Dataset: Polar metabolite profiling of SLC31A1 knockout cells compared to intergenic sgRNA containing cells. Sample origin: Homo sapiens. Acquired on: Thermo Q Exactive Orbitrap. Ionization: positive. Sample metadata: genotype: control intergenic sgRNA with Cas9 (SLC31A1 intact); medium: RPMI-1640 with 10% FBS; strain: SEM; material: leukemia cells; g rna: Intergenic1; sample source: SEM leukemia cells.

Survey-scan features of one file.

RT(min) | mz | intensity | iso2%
9.03 | 430.136 | 1.6e5 | -
9.03 | 309.129 | 1.2e5 | -
9.03 | 127.050 | 1.1e5 | -
9.05 | 218.066 | 6.6e5 | -
9.05 | 200.055 | 4.3e5 | -
9.05 | 293.097 | 4.1e5 | -
9.05 | 123.988 | 1.4e5 | -
9.05 | 265.103 | 1.3e5 | -
9.05 | 467.043 | 1.3e5 | -
9.05 | 226.180 | 1.2e5 | -
9.05 | 251.000 | 1.1e5 | -
9.05 | 172.097 | 1.1e5 | -
9.07 | 194.066 | 3.6e5 | -
9.07 | 235.092 | 3.1e5 | -
9.07 | 270.054 | 2.3e5 | -
9.07 | 166.071 | 2.0e5 | -
9.07 | 241.034 | 1.8e5 | -
9.07 | 292.014 | 1.5e5 | -
9.07 | 170.092 | 1.4e5 | -
9.07 | 157.097 | 1.3e5 | -
9.07 | 138.055 | 1.2e5 | -
9.09 | 192.087 | 8.0e5 | -
9.09 | 188.103 | 6.0e5 | -
9.09 | 293.010 | 5.2e5 | -
9.09 | 288.055 | 4.3e5 | -
9.09 | 263.087 | 3.7e5 | -
9.09 | 544.174 | 3.4e5 | -
9.09 | 141.999 | 3.3e5 | -
9.09 | 229.082 | 2.7e5 | -
9.09 | 153.066 | 2.0e5 | -
9.09 | 370.987 | 1.9e5 | -
9.09 | 174.076 | 1.6e5 | -
9.09 | 266.087 | 1.5e5 | -
9.09 | 211.071 | 1.4e5 | -
9.09 | 194.102 | 1.3e5 | -
9.09 | 259.092 | 1.3e5 | -
9.09 | 216.086 | 1.3e5 | -
9.11 | 155.045 | 1.1e6 | -
9.11 | 211.019 | 6.9e5 | -
9.11 | 212.106 | 4.1e5 | -
9.11 | 277.102 | 3.6e5 | -
9.11 | 208.081 | 3.1e5 | -
9.11 | 316.059 | 1.7e5 | -
9.11 | 126.055 | 1.2e5 | -
9.11 | 278.124 | 1.2e5 | -
9.11 | 258.060 | 1.2e5 | -
9.11 | 284.076 | 1.1e5 | -
9.11 | 226.107 | 1.0e5 | -
9.13 | 119.045 | 6.8e5 | -
9.13 | 231.047 | 6.6e5 | -
9.13 | 280.102 | 6.4e5 | -
9.13 | 261.058 | 5.9e5 | -
9.13 | 333.102 | 2.4e5 | -
9.13 | 194.052 | 1.8e5 | -
9.13 | 207.048 | 1.7e5 | -
9.13 | 268.102 | 1.3e5 | -
9.15 | 323.094 | 1.1e6 | -
9.15 | 72.081 | 5.9e5 | -
9.15 | 358.071 | 3.5e5 | -
9.15 | 339.107 | 3.1e5 | -
9.15 | 329.145 | 2.8e5 | -
9.15 | 345.076 | 2.1e5 | -
9.15 | 381.145 | 2.1e5 | -
9.15 | 326.012 | 1.8e5 | -
9.15 | 222.097 | 1.5e5 | -
9.15 | 237.108 | 1.4e5 | -
9.15 | 242.113 | 1.2e5 | -
9.15 | 230.113 | 1.2e5 | -
9.15 | 278.086 | 1.2e5 | -
9.15 | 331.002 | 1.1e5 | -
9.15 | 203.055 | 1.1e5 | -
9.16 | 371.041 | 5.4e5 | -
9.16 | 148.060 | 5.2e5 | -
9.16 | 192.040 | 2.8e5 | -
9.16 | 377.202 | 2.7e5 | -
9.16 | 502.137 | 1.7e5 | -
9.16 | 223.071 | 1.6e5 | -
9.16 | 559.157 | 1.3e5 | -
9.16 | 205.047 | 1.1e5 | -
9.16 | 319.063 | 1.1e5 | -
9.16 | 250.032 | 1.1e5 | -
9.18 | 136.062 | 4.3e5 | -
9.18 | 426.047 | 2.9e5 | -
9.18 | 374.130 | 1.2e5 | -
9.18 | 260.076 | 1.0e5 | -
9.20 | 356.071 | 3.2e5 | -
9.22 | 130.043 | 8.1e5 | -
9.22 | 377.050 | 2.7e5 | -
9.22 | 189.123 | 1.6e5 | -
9.22 | 128.082 | 1.2e5 | -
9.24 | 109.101 | 2.1e5 | -
9.24 | 250.988 | 1.4e5 | -
9.26 | 130.010 | 9.5e5 | -
9.26 | 147.028 | 7.8e5 | -
9.26 | 191.040 | 7.0e5 | -
9.26 | 428.036 | 3.0e5 | -
9.26 | 130.033 | 2.2e5 | -
9.26 | 229.118 | 1.7e5 | -
9.26 | 420.331 | 1.7e5 | -
9.26 | 213.160 | 1.6e5 | -
9.28 | 147.067 | 7.8e5 | -
9.28 | 235.634 | 7.7e5 | -
9.28 | 542.069 | 5.6e5 | -
9.28 | 185.032 | 4.6e5 | -
9.28 | 147.065 | 3.2e5 | -
9.28 | 686.096 | 3.2e5 | -
9.28 | 110.027 | 3.0e5 | -
9.28 | 147.088 | 3.0e5 | -
9.28 | 199.180 | 1.6e5 | -
9.28 | 172.152 | 1.4e5 | -
9.30 | 136.062 | 7.6e5 | -
9.30 | 151.048 | 7.5e5 | -
9.30 | 155.107 | 4.3e5 | -
9.30 | 358.163 | 3.4e5 | -
9.30 | 152.032 | 3.2e5 | -
9.30 | 73.790 | 2.9e5 | -
9.30 | 304.161 | 2.2e5 | -
9.30 | 315.127 | 1.5e5 | -
9.30 | 212.128 | 1.2e5 | -
9.32 | 293.145 | 6.6e5 | -
9.32 | 85.052 | 3.9e5 | -
9.32 | 85.028 | 2.8e5 | -
9.32 | 333.564 | 1.8e5 | -
9.32 | 524.058 | 1.7e5 | -
9.32 | 132.102 | 1.6e5 | -
9.32 | 502.065 | 1.6e5 | -
9.32 | 82.065 | 1.3e5 | -
9.32 | 85.041 | 1.2e5 | -
9.32 | 197.056 | 1.2e5 | -
9.32 | 234.149 | 1.2e5 | -
9.32 | 262.144 | 1.1e5 | -
9.34 | 190.118 | 3.0e5 | -
9.34 | 416.001 | 2.0e5 | -
9.34 | 195.088 | 1.4e5 | -
9.34 | 172.073 | 1.3e5 | -
9.36 | 131.047 | 1.1e6 | -
9.36 | 225.053 | 5.7e5 | -
9.36 | 130.035 | 3.8e5 | -
9.36 | 130.039 | 3.6e5 | -
9.36 | 147.058 | 3.2e5 | -
9.36 | 75.031 | 1.4e5 | -
9.36 | 160.097 | 1.0e5 | -
9.38 | 130.056 | 9.7e5 | -
9.38 | 147.084 | 8.6e5 | -
9.38 | 220.081 | 4.4e5 | -
9.38 | 130.063 | 2.6e5 | -
9.38 | 80.049 | 1.9e5 | -
9.38 | 166.097 | 1.6e5 | -
9.38 | 230.140 | 1.3e5 | -
9.40 | 130.011 | 8.9e5 | -
9.40 | 147.030 | 7.6e5 | -
9.40 | 169.986 | 5.7e5 | -
9.40 | 420.318 | 2.1e5 | -
9.40 | 523.048 | 2.0e5 | -
9.40 | 185.960 | 1.7e5 | -
9.40 | 243.097 | 1.6e5 | -
9.40 | 171.138 | 1.3e5 | -
9.41 | 173.044 | 7.9e5 | -
9.41 | 167.048 | 5.5e5 | -
9.41 | 212.087 | 3.4e5 | -
9.41 | 251.036 | 2.1e5 | -
9.41 | 108.011 | 1.6e5 | -
9.41 | 420.014 | 1.3e5 | -
9.41 | 195.122 | 1.1e5 | -
9.41 | 158.081 | 1.1e5 | -
9.41 | 273.018 | 1.1e5 | -
9.43 | 104.107 | 9.1e5 | -
9.43 | 139.018 | 2.4e5 | -
9.43 | 259.092 | 1.7e5 | -
9.43 | 161.044 | 1.5e5 | -
9.45 | 148.004 | 4.9e5 | -
9.45 | 473.119 | 4.7e5 | -
9.45 | 74.023 | 2.1e5 | -
9.45 | 389.177 | 2.1e5 | -
9.45 | 398.032 | 2.0e5 | -
9.45 | 176.103 | 1.5e5 | -
9.45 | 191.055 | 1.4e5 | -
9.47 | 116.034 | 9.0e5 | -
9.47 | 231.097 | 6.8e5 | -
9.47 | 88.039 | 4.0e5 | -
9.47 | 365.105 | 3.7e5 | -
9.47 | 157.061 | 2.3e5 | -
9.47 | 143.034 | 1.9e5 | -
9.47 | 280.045 | 1.7e5 | -
9.47 | 163.050 | 1.5e5 | -
9.47 | 268.102 | 1.4e5 | -
9.47 | 211.038 | 1.4e5 | -
9.47 | 213.037 | 1.3e5 | -
9.47 | 183.076 | 1.3e5 | -
9.47 | 203.102 | 1.2e5 | -
9.47 | 344.065 | 1.1e5 | -
9.49 | 199.071 | 6.1e5 | -
9.49 | 146.165 | 6.1e5 | -
9.49 | 134.058 | 1.4e5 | -
9.49 | 306.060 | 1.3e5 | -
9.49 | 181.061 | 1.2e5 | -
9.49 | 234.185 | 1.2e5 | -
9.51 | 342.102 | 6.1e5 | -
9.51 | 177.025 | 3.0e5 | -
9.51 | 171.017 | 2.0e5 | -
9.51 | 245.084 | 1.1e5 | -
9.53 | 247.092 | 5.7e5 | -
9.53 | 324.071 | 2.0e5 | -
9.53 | 666.130 | 1.5e5 | -
9.53 | 72.044 | 1.2e5 | -
9.53 | 134.045 | 1.1e5 | -
9.53 | 160.060 | 1.1e5 | -
9.55 | 285.069 | 4.4e5 | -
9.55 | 347.058 | 2.7e5 | -
9.55 | 191.066 | 2.5e5 | -
9.55 | 227.066 | 1.6e5 | -
9.55 | 227.148 | 1.5e5 | -
9.55 | 262.092 | 1.5e5 | -
9.55 | 172.152 | 1.2e5 | -
9.55 | 126.091 | 1.1e5 | -
9.55 | 89.071 | 1.1e5 | -
9.57 | 101.060 | 9.5e5 | -
9.57 | 172.060 | 8.9e5 | -
9.57 | 245.077 | 7.4e5 | -
9.57 | 128.071 | 2.0e5 | -
9.57 | 260.076 | 1.2e5 | -
9.57 | 208.081 | 1.1e5 | -
9.59 | 164.067 | 3.5e5 | -
9.59 | 100.076 | 3.2e5 | -
9.59 | 235.092 | 2.0e5 | -
9.59 | 361.171 | 1.8e5 | -
9.59 | 228.027 | 1.7e5 | -
9.59 | 228.050 | 1.4e5 | -
9.59 | 255.058 | 1.3e5 | -
9.59 | 277.179 | 1.3e5 | -
9.59 | 167.081 | 1.0e5 | -
9.61 | 201.039 | 3.2e5 | -
9.61 | 227.114 | 2.9e5 | -
9.61 | 263.074 | 2.8e5 | -
9.61 | 125.023 | 1.4e5 | -
9.61 | 431.078 | 1.3e5 | -
9.61 | 274.103 | 1.2e5 | -
9.61 | 258.054 | 1.1e5 | -
9.61 | 224.128 | 1.1e5 | -
9.61 | 265.103 | 1.0e5 | -
9.63 | 203.114 | 1.0e6 | -
9.63 | 200.055 | 8.7e5 | -
9.63 | 248.124 | 4.9e5 | -
9.63 | 129.102 | 2.3e5 | -
9.63 | 377.049 | 2.1e5 | -
9.63 | 211.071 | 2.1e5 | -
9.63 | 261.121 | 1.9e5 | -
9.63 | 391.193 | 1.7e5 | -
9.63 | 277.103 | 1.7e5 | -
9.63 | 144.077 | 1.6e5 | -
9.63 | 254.087 | 1.4e5 | -
9.63 | 275.016 | 1.2e5 | -
9.63 | 185.092 | 1.2e5 | -
9.63 | 310.049 | 1.2e5 | -
9.63 | 204.087 | 1.2e5 | -
9.63 | 257.076 | 1.1e5 | -
9.63 | 294.081 | 1.0e5 | -
9.65 | 302.098 | 6.3e5 | 11
9.65 | 162.076 | 2.8e5 | -
9.65 | 238.092 | 2.5e5 | -
9.65 | 259.042 | 2.3e5 | -
9.65 | 166.071 | 2.2e5 | -
9.65 | 243.965 | 1.9e5 | -
9.65 | 182.045 | 1.6e5 | -
9.65 | 267.097 | 1.6e5 | -
9.65 | 178.071 | 1.3e5 | -
9.65 | 120.044 | 1.3e5 | -
9.65 | 203.066 | 1.3e5 | -
9.65 | 301.053 | 1.2e5 | -
9.65 | 319.063 | 1.2e5 | -
9.65 | 403.193 | 1.1e5 | -
9.67 | 106.050 | 9.3e5 | -
9.67 | 215.066 | 6.2e5 | -
9.67 | 168.138 | 2.4e5 | -
9.67 | 425.044 | 2.3e5 | -
9.67 | 333.176 | 2.3e5 | -
9.67 | 201.087 | 1.8e5 | -
9.67 | 237.108 | 1.6e5 | -
9.67 | 129.139 | 1.5e5 | -
9.67 | 164.055 | 1.1e5 | -
9.67 | 211.019 | 1.0e5 | -
9.69 | 307.113 | 3.5e5 | -
9.69 | 274.055 | 2.3e5 | -
9.69 | 202.071 | 2.1e5 | -
9.69 | 293.097 | 1.3e5 | -
9.70 | 298.096 | 9.5e5 | -
9.70 | 95.060 | 6.4e5 | -
9.70 | 79.043 | 2.7e5 | -
9.70 | 212.013 | 1.5e5 | -
9.70 | 175.071 | 1.5e5 | -
9.70 | 154.086 | 1.3e5 | -
9.70 | 191.111 | 1.2e5 | -
9.70 | 150.076 | 1.1e5 | -
9.70 | 142.086 | 1.1e5 | -
9.72 | 247.140 | 3.4e5 | -
9.72 | 244.165 | 2.3e5 | -
9.74 | 202.180 | 3.9e5 | -
9.74 | 327.008 | 3.8e5 | -
9.74 | 135.101 | 3.3e5 | -
9.74 | 418.004 | 1.7e5 | -
9.76 | 136.063 | 6.0e5 | -
9.78 | 110.057 | 1.1e6 | -
9.78 | 71.073 | 7.8e5 | -
9.78 | 122.071 | 5.9e5 | -
9.78 | 112.087 | 2.3e5 | -
9.80 | 375.090 | 5.2e5 | -
9.80 | 449.087 | 3.1e5 | -
9.80 | 184.966 | 2.7e5 | -
9.82 | 148.055 | 9.5e5 | -
9.82 | 166.063 | 7.2e5 | -
9.82 | 473.138 | 3.3e5 | -
9.82 | 130.089 | 2.6e5 | -
9.82 | 89.055 | 2.4e5 | -
9.84 | 80.973 | 6.9e5 | -
9.84 | 353.108 | 5.6e5 | -
9.84 | 244.040 | 5.1e5 | -
9.84 | 85.028 | 4.0e5 | -
9.84 | 341.027 | 3.9e5 | -
9.84 | 487.072 | 2.4e5 | -
9.86 | 131.034 | 7.8e5 | -
9.86 | 339.107 | 7.4e5 | -
9.86 | 90.091 | 3.7e5 | -
9.86 | 131.047 | 3.2e5 | -
9.88 | 166.026 | 1.1e6 | -
9.88 | 140.011 | 8.5e5 | -
9.88 | 353.095 | 5.9e5 | -
9.90 | 71.073 | 9.8e5 | -
9.90 | 156.042 | 7.2e5 | -
9.90 | 148.013 | 4.7e5 | -
9.90 | 262.065 | 4.0e5 | -
9.90 | 213.094 | 3.9e5 | -
9.90 | 107.065 | 3.4e5 | -
9.90 | 381.103 | 3.2e5 | -
9.92 | 264.054 | 1.1e6 | -
9.92 | 184.096 | 6.5e5 | -
9.92 | 396.163 | 6.1e5 | -
9.92 | 184.107 | 6.0e5 | -
9.92 | 366.023 | 4.6e5 | -
9.92 | 538.134 | 4.1e5 | -
9.92 | 158.045 | 2.9e5 | -
9.92 | 72.081 | 2.6e5 | -
9.93 | 184.048 | 7.4e5 | -
9.93 | 202.977 | 5.2e5 | -
9.93 | 176.055 | 4.7e5 | -
9.93 | 144.048 | 3.8e5 | -
9.95 | 710.115 | 7.7e5 | -
9.95 | 146.165 | 5.0e5 | -
9.95 | 355.068 | 3.8e5 | -
9.97 | 220.082 | 1.1e6 | -
9.97 | 184.004 | 7.4e5 | -
9.97 | 335.082 | 3.0e5 | -
9.97 | 81.045 | 2.1e5 | -
9.97 | 405.197 | 2.0e5 | -
9.97 | 295.057 | 1.9e5 | -
9.97 | 113.071 | 1.3e5 | -
9.99 | 187.126 | 3.0e5 | -
9.99 | 168.029 | 1.5e5 | -
9.99 | 172.061 | 1.5e5 | -
9.99 | 358.122 | 1.2e5 | -
10.01 | 162.076 | 7.8e5 | -
10.01 | 90.055 | 4.5e5 | -
10.01 | 144.065 | 3.8e5 | -
10.01 | 92.046 | 3.4e5 | -
10.01 | 148.080 | 2.9e5 | -
10.01 | 184.966 | 2.6e5 | -
10.03 | 376.026 | 3.8e5 | -
10.03 | 88.039 | 3.3e5 | -
10.03 | 543.025 | 3.0e5 | -
10.03 | 272.999 | 2.7e5 | -
10.03 | 336.140 | 2.2e5 | -
10.03 | 430.037 | 1.5e5 | -
10.05 | 280.102 | 2.0e5 | -
10.05 | 277.179 | 1.8e5 | -
10.05 | 116.034 | 1.8e5 | -
10.05 | 711.118 | 1.2e5 | -
10.07 | 398.081 | 9.5e5 | -
10.07 | 190.071 | 4.0e5 | -
10.07 | 133.061 | 3.1e5 | -
10.07 | 204.044 | 1.7e5 | -
10.07 | 155.034 | 1.6e5 | -
10.07 | 198.112 | 1.5e5 | -
10.07 | 167.081 | 1.1e5 | -
10.07 | 163.075 | 1.1e5 | -
10.07 | 359.155 | 1.1e5 | -
10.09 | 184.009 | 9.7e5 | -
10.09 | 306.075 | 5.9e5 | -
10.09 | 716.155 | 4.9e5 | -
10.09 | 321.092 | 3.6e5 | -
10.09 | 445.977 | 3.6e5 | -
10.09 | 530.055 | 3.3e5 | -
10.09 | 135.102 | 3.0e5 | -
10.09 | 378.068 | 2.2e5 | -
10.09 | 166.097 | 1.8e5 | -
10.09 | 176.962 | 1.7e5 | -
10.09 | 229.082 | 1.6e5 | -
10.09 | 74.023 | 1.6e5 | -
10.09 | 165.114 | 1.6e5 | -
10.09 | 440.037 | 1.6e5 | -
10.09 | 272.980 | 1.2e5 | -
10.11 | 195.003 | 3.2e5 | -
